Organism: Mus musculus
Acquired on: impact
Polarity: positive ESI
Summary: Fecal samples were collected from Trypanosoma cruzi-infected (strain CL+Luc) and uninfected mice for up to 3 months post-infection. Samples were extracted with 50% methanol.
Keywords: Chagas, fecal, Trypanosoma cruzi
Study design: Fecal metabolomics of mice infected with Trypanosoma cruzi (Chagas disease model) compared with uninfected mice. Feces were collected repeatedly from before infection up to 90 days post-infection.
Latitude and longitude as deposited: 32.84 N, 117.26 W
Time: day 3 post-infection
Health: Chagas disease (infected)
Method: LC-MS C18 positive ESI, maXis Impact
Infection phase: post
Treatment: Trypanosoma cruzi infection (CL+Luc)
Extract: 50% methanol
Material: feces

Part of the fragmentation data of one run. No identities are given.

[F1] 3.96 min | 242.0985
BEGIN PEAKS
* 94.048:7
* 107.055:4
* 110.076:4
* 119.093:10
* 122.042:17
* 137.066:100
* 138.069:9
* 150.073:9
* 160.997:20
* 174.050:7
* 179.007:39
* 197.017:38
* 198.021:7
* 198.071:4
* 205.092:8
* 210.025:5
* 211.033:6
* 211.080:5
* 215.027:30
* 228.032:5
* 229.092:12
* 242.097:6
END PEAKS

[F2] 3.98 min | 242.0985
BEGIN PEAKS
* 91.061:10
* 93.077:5
* 107.056:8
* 110.078:15
* 119.091:10
* 122.042:24
* 137.066:100
* 150.075:14
* 159.121:7
* 160.999:14
* 165.049:8
* 172.094:6
* 174.005:5
* 174.048:7
* 177.075:5
* 179.007:35
* 197.018:31
* 198.067:10
* 205.089:9
* 215.029:24
* 228.035:7
* 229.090:15
END PEAKS

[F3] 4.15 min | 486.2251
BEGIN PEAKS
* 86.103:21
* 110.077:23
* 116.077:14
* 120.087:37
* 138.097:30
* 156.082:27
* 168.071:45
* 182.086:38
* 229.159:13
* 233.169:50
* 261.163:26
* 263.142:13
* 289.121:20
* 304.121:11
* 345.148:75
* 346.152:14
* 349.143:70
* 350.146:12
* 420.289:13
* 438.297:29
* 466.292:21
* 484.304:100
END PEAKS

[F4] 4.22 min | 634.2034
BEGIN PEAKS
* 518.229:3
* 522.248:4
* 534.221:12
* 535.225:4
* 536.237:100
* 537.240:30
* 538.239:9
* 554.248:9
END PEAKS

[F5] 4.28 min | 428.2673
BEGIN PEAKS
* 85.035:17
* 93.076:8
* 107.093:11
* 109.108:10
* 111.086:7
* 121.107:7
* 123.124:8
* 131.074:10
* 144.108:12
* 145.106:5
* 147.122:13
* 149.138:38
* 151.117:7
* 177.170:13
* 187.154:7
* 205.163:22
* 206.164:4
* 223.172:16
* 307.191:6
* 361.222:61
* 384.277:100
* 385.281:22
END PEAKS

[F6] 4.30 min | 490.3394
BEGIN PEAKS
* 81.078:3
* 85.036:8
* 109.108:5
* 120.088:8
* 133.107:4
* 144.108:7
* 145.108:4
* 159.123:4
* 184.079:4
* 213.166:4
* 233.169:5
* 247.211:5
* 265.220:6
* 275.204:11
* 276.209:3
* 293.216:23
* 294.218:8
* 345.148:5
* 359.224:4
* 367.179:3
* 377.239:5
* 490.340:100
END PEAKS

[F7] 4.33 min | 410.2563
BEGIN PEAKS
* 85.036:46
* 95.093:10
* 105.076:9
* 123.050:80
* 124.055:9
* 144.108:16
* 145.035:40
* 147.050:59
* 149.065:27
* 163.083:24
* 177.060:100
* 221.158:25
* 241.043:10
* 249.154:65
* 267.164:9
* 351.184:23
* 369.069:56
* 370.072:13
* 387.079:72
* 388.088:14
* 393.225:19
* 410.257:78
END PEAKS

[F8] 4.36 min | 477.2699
BEGIN PEAKS
* 85.037:4
* 109.108:2
* 247.086:4
* 279.235:3
* 333.177:3
* 351.187:9
* 352.191:3
* 369.198:8
* 370.199:3
* 405.249:72
* 406.252:17
* 407.252:2
* 433.162:3
* 451.172:4
* 477.269:100
END PEAKS

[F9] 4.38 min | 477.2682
BEGIN PEAKS
* 85.035:4
* 126.026:3
* 147.122:3
* 173.138:3
* 229.080:4
* 247.090:5
* 271.125:3
* 273.103:3
* 351.188:14
* 352.191:4
* 369.198:10
* 370.202:4
* 405.248:84
* 406.253:20
* 433.158:3
* 451.168:4
* 477.269:100
END PEAKS

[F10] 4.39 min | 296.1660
BEGIN PEAKS
* 96.087:21
* 105.075:12
* 109.108:12
* 110.067:22
* 124.081:100
* 125.089:37
* 131.092:13
* 133.106:14
* 136.081:41
* 143.047:16
* 164.076:35
* 175.034:11
* 180.107:12
* 193.044:11
* 211.127:46
* 212.135:24
* 223.122:17
* 225.142:18
* 269.129:13
* 271.153:11
* 283.145:18
* 285.163:75
END PEAKS

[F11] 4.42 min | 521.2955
BEGIN PEAKS
* 110.078:2
* 120.086:3
* 136.082:2
* 343.168:2
* 378.160:3
* 396.275:3
* 449.275:51
* 450.279:13
* 451.276:2
* 519.276:3
* 519.327:2
* 521.295:100
END PEAKS

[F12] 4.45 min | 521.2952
BEGIN PEAKS
* 86.104:3
* 110.076:2
* 120.088:2
* 126.027:2
* 136.083:3
* 148.010:3
* 193.093:2
* 263.141:2
* 329.063:2
* 343.169:2
* 345.150:2
* 351.186:2
* 391.232:3
* 396.279:2
* 449.275:54
* 450.280:13
* 451.276:2
* 518.295:3
* 519.211:2
* 519.292:5
* 521.296:100
END PEAKS
